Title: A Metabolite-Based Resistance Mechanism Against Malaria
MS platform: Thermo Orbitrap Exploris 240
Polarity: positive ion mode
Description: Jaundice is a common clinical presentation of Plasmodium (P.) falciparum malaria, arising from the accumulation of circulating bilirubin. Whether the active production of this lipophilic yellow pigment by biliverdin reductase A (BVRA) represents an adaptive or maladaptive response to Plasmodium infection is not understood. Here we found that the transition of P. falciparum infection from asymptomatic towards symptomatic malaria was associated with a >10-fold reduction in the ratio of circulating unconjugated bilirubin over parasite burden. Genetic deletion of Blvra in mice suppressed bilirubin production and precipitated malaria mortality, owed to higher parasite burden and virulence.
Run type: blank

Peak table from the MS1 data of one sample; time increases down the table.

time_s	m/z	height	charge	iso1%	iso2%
556	227.127	9.2e3	-	-	-
556	267.180	1.2e4	-	-	-
556	310.912	1.2e4	-	-	-
556	389.250	9.3e3	-	-	-
556	354.248	9.1e3	-	-	-
557	176.952	1.1e4	-	-	-
558	218.919	1.3e4	-	-	-
558	362.870	1.2e4	-	-	-
559	299.860	1.2e4	-	-	-
560	436.399	1.3e4	-	-	-
560	181.170	1.1e4	-	-	-
560	169.170	9.9e3	-	-	-
560	308.279	9.9e3	-	-	-
561	218.978	1.4e4	-	-	-
561	357.282	9.7e3	-	-	-
561	156.113	9.7e3	-	-	-
561	390.855	9.1e3	-	-	-
562	254.881	1.5e4	-	-	-
562	354.284	1.2e4	-	-	-
562	453.397	1.1e4	-	-	-
562	370.279	1.0e4	-	-	-
562	210.089	9.8e3	-	-	-
562	310.230	9.5e3	-	-	-
562	386.837	9.1e3	-	-	-
563	222.112	1.5e4	-	-	-
565	210.196	5.9e4	-	-	-
565	140.126	2.2e4	-	-	-
565	280.096	9.7e3	-	-	-
565	270.191	9.2e3	-	-	-
565	186.112	9.1e3	-	-	-
566	144.138	5.8e4	-	-	-
566	322.868	2.1e4	-	-	-
566	628.498	1.2e4	-	-	-
566	215.089	1.1e4	-	-	-
566	358.206	1.1e4	-	-	-
566	351.329	1.0e4	-	-	-
567	158.964	2.0e4	-	-	-
567	98.060	1.1e4	-	-	-
567	243.941	9.5e3	-	-	-
567	342.212	9.3e3	-	-	-
567	177.138	1.8e4	-	-	-
567	195.110	1.1e4	-	-	-
567	280.263	1.1e4	-	-	-
567	139.086	9.9e3	-	-	-
568	469.392	1.4e4	-	-	-
568	173.164	1.3e4	-	-	-
568	247.108	1.0e4	-	-	-
568	445.794	9.3e3	-	-	-
569	513.418	1.2e4	-	-	-
569	168.157	1.1e4	-	-	-
569	370.294	9.5e3	-	-	-
570	298.861	1.6e4	-	-	-
570	226.130	1.1e4	-	-	-
570	332.879	1.0e4	-	-	-
570	221.114	1.0e4	-	-	-
571	210.112	3.0e4	-	-	-
571	365.850	1.3e4	-	-	-
572	133.086	1.4e4	-	-	-
574	171.070	2.0e4	-	-	-
574	324.237	1.2e4	-	-	-
575	172.067	1.8e4	-	-	-
575	464.357	1.0e4	-	-	-
575	233.185	9.7e3	-	-	-
576	252.144	1.6e4	-	-	-
576	332.343	1.3e4	-	-	-
576	332.320	1.3e4	-	-	-
576	227.127	1.1e4	-	-	-
577	155.106	1.2e4	-	-	-
577	377.806	1.1e4	-	-	-
577	385.298	9.4e3	-	-	-
578	346.222	1.0e4	-	-	-
579	524.360	1.1e4	-	-	-
579	163.965	1.1e4	-	-	-
579	185.128	1.1e4	-	-	-
579	73.084	1.1e4	-	-	-
579	354.248	1.0e4	-	-	-
579	310.230	9.3e3	-	-	-
580	628.498	1.2e4	-	-	-
580	363.310	9.8e3	-	-	-
580	186.956	9.5e3	-	-	-
581	261.087	7.5e4	-	-	-
581	283.143	2.8e4	-	-	-
581	277.061	1.7e4	-	-	-
581	182.022	1.1e4	-	-	-
581	382.279	1.0e4	-	-	-
582	284.163	2.9e4	-	-	-
582	283.069	2.0e4	-	-	-
582	201.109	1.1e4	-	-	-
582	288.180	1.1e4	-	-	-
583	156.113	1.1e4	-	-	-
583	209.201	9.3e3	-	-	-
583	247.108	9.2e3	-	-	-
584	134.117	4.3e4	-	-	-
584	183.168	1.9e4	-	-	-
584	295.211	1.5e4	-	-	-
584	176.952	1.2e4	-	-	-
586	90.976	5.6e4	-	-	-
586	74.105	1.1e4	-	-	-
586	72.044	9.3e3	-	-	-
586	225.196	9.1e3	-	-	-
587	571.460	1.4e4	-	-	-
587	130.105	1.3e4	-	-	-
587	146.117	9.5e3	-	-	-
588	177.113	1.2e4	-	-	-
588	210.134	1.0e4	-	-	-
588	178.035	9.6e3	-	-	-
588	218.107	9.1e3	-	-	-
589	190.979	4.9e4	-	-	-
589	185.988	4.5e4	-	-	-
589	210.112	2.6e4	-	-	-
589	218.978	1.3e4	-	-	-
589	76.094	1.0e4	-	-	-
590	167.118	1.1e4	-	-	-
590	464.357	1.0e4	-	-	-
590	146.154	9.8e3	-	-	-
590	183.112	9.1e3	-	-	-
591	79.043	1.7e4	-	-	-
591	96.081	1.1e4	-	-	-
591	330.227	9.7e3	-	-	-
591	74.105	9.6e3	-	-	-
591	312.253	9.3e3	-	-	-
591	151.949	9.2e3	-	-	-
591	129.138	9.2e3	-	-	-
591	202.950	1.6e4	-	-	-
591	146.165	1.3e4	-	-	-
591	173.117	1.0e4	-	-	-
592	203.948	1.4e4	-	-	-
592	337.314	1.2e4	-	-	-
592	156.113	1.1e4	-	-	-
593	145.133	2.3e4	-	-	-
594	365.345	1.3e4	-	-	-
594	209.201	1.1e4	-	-	-
594	120.081	9.8e3	-	-	-
595	183.020	1.1e4	-	-	-
595	142.122	1.0e4	-	-	-
595	455.822	1.0e4	-	-	-
596	304.175	1.1e4	-	-	-
596	346.222	1.1e4	-	-	-
596	366.284	1.1e4	-	-	-
596	312.237	9.8e3	-	-	-
597	101.107	1.4e4	-	-	-
597	147.076	1.3e4	-	-	-
597	284.170	1.3e4	-	-	-
597	658.508	1.2e4	-	-	-
597	173.107	9.8e3	-	-	-
597	374.881	9.1e3	-	-	-
598	308.890	1.2e4	-	-	-
598	186.956	1.0e4	-	-	-
599	252.144	2.4e4	-	-	-
599	177.113	1.1e4	-	-	-
599	332.879	9.3e3	-	-	-
600	114.110	2.6e4	-	-	-
600	426.305	1.2e4	-	-	-
600	388.833	1.0e4	-	-	-
600	161.164	9.4e3	-	-	-
601	464.357	1.1e4	-	-	-
601	144.065	1.1e4	-	-	-
601	153.138	1.1e4	-	-	-
602	254.267	1.3e4	-	-	-
602	385.298	1.1e4	-	-	-
602	192.159	9.5e3	-	-	-
602	211.144	9.4e3	-	-	-
602	76.094	9.2e3	-	-	-
602	663.452	1.6e4	-	-	-
602	303.883	1.2e4	-	-	-
602	368.864	1.2e4	-	-	-
602	298.861	1.1e4	-	-	-
602	267.180	1.1e4	-	-	-
602	103.131	9.2e3	-	-	-
603	304.895	1.1e4	-	-	-
604	628.498	1.3e4	-	-	-
604	497.423	1.1e4	-	-	-
605	182.981	1.4e4	-	-	-
605	185.977	1.1e4	-	-	-
605	352.232	1.0e4	-	-	-
605	226.130	9.1e3	-	-	-
606	141.138	2.7e4	-	-	-
606	202.998	9.5e3	-	-	-
606	181.170	9.3e3	-	-	-
606	278.893	9.2e3	-	-	-
607	172.169	1.2e4	-	-	-
607	358.206	1.2e4	-	-	-
607	168.157	1.1e4	-	-	-
607	132.065	1.0e4	-	-	-
607	389.257	9.8e3	-	-	-
607	81.045	9.8e3	-	-	-
607	363.310	9.7e3	-	-	-
607	571.460	9.2e3	-	-	-
608	185.164	4.0e4	-	-	-
608	332.320	1.1e4	-	-	-
608	456.820	1.0e4	-	-	-
608	286.237	9.5e3	-	-	-
609	214.180	9.2e3	-	-	-
609	186.148	9.2e3	-	-	-
610	352.305	1.1e4	-	-	-
610	342.212	9.8e3	-	-	-
611	332.343	1.2e4	-	-	-
611	301.875	1.1e4	-	-	-
611	557.444	1.0e4	-	-	-
611	227.127	1.0e4	-	-	-
611	157.170	9.4e3	-	-	-
611	332.206	9.3e3	-	-	-
612	513.418	1.2e4	-	-	-
612	97.039	9.4e3	-	-	-
613	324.237	1.2e4	-	-	-
613	296.206	9.8e3	-	-	-
614	258.110	3.8e4	-	-	-
614	146.117	1.2e4	-	-	-
614	211.982	1.2e4	-	-	-
614	276.195	1.2e4	-	-	-
614	253.164	1.1e4	-	-	-
614	304.175	1.0e4	-	-	-
614	316.248	9.4e3	-	-	-
615	110.057	1.0e5	-	-	-
615	145.170	2.4e4	-	-	-
615	169.994	1.4e4	-	-	-
615	233.964	1.3e4	-	-	-
615	211.199	1.0e4	-	-	-
615	174.112	9.7e3	-	-	-
615	154.021	2.5e4	-	-	-
615	234.962	2.2e4	-	-	-
615	328.232	2.2e4	-	-	-
615	215.991	1.5e4	-	-	-
615	63.048	1.4e4	-	-	-
615	247.108	1.2e4	-	-	-
615	332.343	1.0e4	-	-	-
615	316.211	1.0e4	-	-	-
616	453.397	1.3e4	-	-	-
616	112.050	1.1e4	-	-	-
617	358.206	1.0e4	-	-	-
617	341.904	9.3e3	-	-	-
619	240.902	9.1e3	-	-	-
619	284.910	9.1e3	-	-	-
620	218.978	1.0e4	-	-	-
621	194.975	2.0e4	-	-	-
621	126.055	1.8e4	-	-	-
621	422.383	1.6e4	-	-	-
621	361.365	1.3e4	-	-	-
621	312.237	1.1e4	-	-	-
621	308.279	1.0e4	-	-	-
622	192.976	2.7e4	-	-	-
622	378.357	2.1e4	-	-	-
622	71.060	1.0e4	-	-	-
622	226.130	1.0e4	-	-	-
622	686.199	9.8e3	-	-	-
622	332.320	9.3e3	-	-	-
623	324.882	1.4e4	-	-	-
623	571.460	1.2e4	-	-	-
623	658.508	1.1e4	-	-	-
623	290.196	9.4e3	-	-	-
624	103.131	9.3e3	-	-	-
626	274.141	1.4e4	-	-	-
626	142.122	9.9e3	-	-	-
627	182.022	1.4e4	-	-	-
627	375.879	1.0e4	-	-	-
628	288.922	2.2e4	-	-	-
628	195.154	1.7e4	-	-	-
628	409.371	1.4e4	-	-	-
628	288.180	1.0e4	-	-	-
629	161.164	1.6e4	-	-	-
630	384.310	1.4e4	-	-	-
630	268.175	1.2e4	-	-	-
630	232.896	1.1e4	-	-	-
630	187.107	9.8e3	-	-	-
631	101.071	1.3e4	-	-	-
631	365.345	1.2e4	-	-	-
631	230.175	1.0e4	-	-	-
631	310.230	9.5e3	-	-	-
631	146.117	9.3e3	-	-	-
632	185.977	9.4e3	-	-	-
633	307.892	2.8e4	-	-	-
633	288.289	1.1e4	-	-	-
633	87.044	9.7e3	-	-	-
633	212.164	9.6e3	-	-	-
633	382.279	9.5e3	-	-	-
634	142.097	1.3e4	-	-	-
634	210.905	9.3e3	-	-	-
635	118.122	4.8e4	-	-	-
635	196.133	9.4e3	-	-	-
636	455.822	1.0e4	-	-	-
636	120.081	9.9e3	-	-	-
637	354.284	1.2e4	-	-	-
637	305.912	1.1e4	-	-	-
637	169.097	1.0e4	-	-	-
637	72.044	9.1e3	-	-	-
638	608.384	1.2e4	-	-	-
638	74.105	1.1e4	-	-	-
638	202.998	9.8e3	-	-	-
638	153.138	9.7e3	-	-	-
638	330.227	9.7e3	-	-	-
638	354.248	1.0e4	-	-	-
638	163.965	1.0e4	-	-	-
639	164.920	1.6e4	-	-	-
639	129.138	1.1e4	-	-	-
639	270.191	9.5e3	-	-	-
639	232.896	9.1e3	-	-	-
640	440.357	1.0e4	-	-	-
640	191.154	9.7e3	-	-	-
640	389.257	9.5e3	-	-	-
641	369.862	1.3e4	-	-	-
641	172.106	1.2e4	-	-	-
641	227.127	1.2e4	-	-	-
641	368.864	1.1e4	-	-	-
641	557.444	9.3e3	-	-	-
641	363.310	9.3e3	-	-	-
642	272.185	1.7e4	-	-	-
642	332.343	1.2e4	-	-	-
643	304.175	9.6e3	-	-	-
644	426.305	1.4e4	-	-	-
644	346.222	1.2e4	-	-	-
644	267.180	1.1e4	-	-	-
644	112.050	1.0e4	-	-	-
644	502.347	9.5e3	-	-	-
645	367.268	1.1e4	-	-	-
645	182.022	1.0e4	-	-	-
646	183.078	1.2e4	-	-	-
646	464.357	1.1e4	-	-	-
646	151.949	1.0e4	-	-	-
646	571.459	9.9e3	-	-	-
647	285.210	1.3e4	-	-	-
647	332.916	1.2e4	-	-	-
647	243.206	1.1e4	-	-	-
647	240.902	1.0e4	-	-	-
648	277.973	1.1e4	-	-	-
648	120.081	9.4e3	-	-	-
649	172.169	1.2e4	-	-	-
650	230.175	1.1e4	-	-	-
650	370.279	1.2e4	-	-	-
650	318.190	9.8e3	-	-	-
650	296.170	9.2e3	-	-	-
651	259.927	1.1e4	-	-	-
651	91.052	9.5e3	-	-	-
651	290.196	9.4e3	-	-	-
652	112.050	9.4e3	-	-	-
653	312.237	1.1e4	-	-	-
653	184.144	1.0e4	-	-	-
654	180.894	1.5e4	-	-	-
655	236.947	1.6e4	-	-	-
655	284.170	1.1e4	-	-	-
655	84.063	1.0e4	-	-	-
655	276.195	9.1e3	-	-	-
656	142.938	2.2e4	-	-	-
656	332.206	1.0e4	-	-	-
657	267.953	1.2e4	-	-	-
657	280.993	1.1e4	-	-	-
657	169.097	1.1e4	-	-	-
657	289.935	1.1e4	-	-	-
658	197.041	5.1e4	-	-	-
658	135.066	4.4e4	-	-	-
658	152.074	3.1e4	-	-	-
658	251.021	2.5e4	-	-	-
658	232.050	1.9e4	-	-	-
658	213.015	1.9e4	-	-	-
658	219.023	1.7e4	-	-	-
658	299.963	1.7e4	-	-	-
658	257.222	1.3e4	-	-	-
658	250.023	1.2e4	-	-	-
658	88.058	1.2e4	-	-	-
658	332.343	1.0e4	-	-	-
658	298.966	1.0e4	-	-	-
658	255.002	9.6e3	-	-	-
658	146.117	9.2e3	-	-	-
659	273.003	1.8e4	-	-	-
659	259.011	1.4e4	-	-	-
659	163.123	1.1e4	-	-	-
659	234.997	1.1e4	-	-	-
659	106.068	1.1e4	-	-	-
660	208.133	2.2e4	-	-	-
660	332.916	1.0e4	-	-	-
661	74.105	9.4e3	-	-	-
661	185.184	2.4e4	-	-	-
661	213.159	1.2e4	-	-	-
661	332.317	1.1e4	-	-	-
661	280.263	1.0e4	-	-	-
661	132.065	1.0e4	-	-	-
661	211.144	1.0e4	-	-	-
661	310.230	9.1e3	-	-	-
662	177.113	1.3e4	-	-	-
662	173.117	1.1e4	-	-	-
662	256.227	1.0e4	-	-	-
663	290.196	1.2e4	-	-	-
664	237.945	2.6e4	-	-	-
664	258.929	1.5e4	-	-	-
664	127.123	1.0e4	-	-	-
664	212.164	9.6e3	-	-	-
665	74.095	6.1e4	-	-	-
666	343.331	1.6e4	-	-	-
667	464.357	1.1e4	-	-	-
668	181.170	9.8e3	-	-	-
668	186.148	9.6e3	-	-	-
669	178.035	1.0e4	-	-	-
669	354.248	9.7e3	-	-	-
669	183.020	9.6e3	-	-	-
669	337.314	9.6e3	-	-	-
670	335.909	1.5e4	-	-	-
670	254.881	1.1e4	-	-	-
670	296.206	9.7e3	-	-	-
670	313.837	9.7e3	-	-	-
670	240.902	9.5e3	-	-	-
670	185.977	9.4e3	-	-	-
